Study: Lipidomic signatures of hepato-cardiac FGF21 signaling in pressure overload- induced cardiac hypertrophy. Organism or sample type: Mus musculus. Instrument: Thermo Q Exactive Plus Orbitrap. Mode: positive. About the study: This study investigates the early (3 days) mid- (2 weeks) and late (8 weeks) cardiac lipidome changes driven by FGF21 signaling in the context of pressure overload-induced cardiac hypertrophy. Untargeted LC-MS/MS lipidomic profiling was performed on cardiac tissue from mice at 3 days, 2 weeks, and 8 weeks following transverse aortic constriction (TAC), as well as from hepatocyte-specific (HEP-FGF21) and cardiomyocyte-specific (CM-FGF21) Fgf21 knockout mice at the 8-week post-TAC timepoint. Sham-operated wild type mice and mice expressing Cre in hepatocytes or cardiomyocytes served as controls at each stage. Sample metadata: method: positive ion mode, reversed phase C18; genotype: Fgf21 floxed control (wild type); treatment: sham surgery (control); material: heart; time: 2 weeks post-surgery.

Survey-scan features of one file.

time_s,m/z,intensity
1063,1071.0059,1.7e6
1063,1097.0215,1.4e6
1063,1115.0681,5.0e5
1063,1141.0841,4.8e5
1063,1167.0994,3.9e5
1063,1139.0694,3.2e5
1063,1155.0999,3.1e5
1063,1181.1158,2.7e5
1063,436.2911,8.9e4
1063,458.4205,8.9e4
1063,332.2088,8.4e4
1064,1018.9745,2.9e6
1064,1123.0374,1.1e6
1064,992.9590,8.2e5
1064,1061.0220,7.8e5
1064,1089.0524,7.2e5
1064,1103.0685,5.3e5
1064,1113.0513,4.3e5
1064,1165.0857,3.0e5
1064,1193.1156,2.6e5
1064,1035.0062,2.5e5
1065,1087.0362,4.8e5
1065,1129.0840,3.1e5
1067,1111.0377,7.6e5
1067,1085.0218,7.3e5
1067,1059.0061,5.1e5
1067,1153.0859,2.7e5
1067,1128.0727,2.0e5
1069,1032.9903,4.0e5
1069,1137.0548,2.1e5
1069,1006.9746,1.3e5
1071,1240.2256,1.2e5
1073,1125.0525,2.2e6
1073,1099.0370,2.2e6
1073,1073.0213,1.6e6
1073,1169.1144,6.4e5
1073,1167.1001,6.0e5
1073,1141.0845,6.0e5
1073,1195.1306,5.0e5
1073,1115.0665,4.6e5
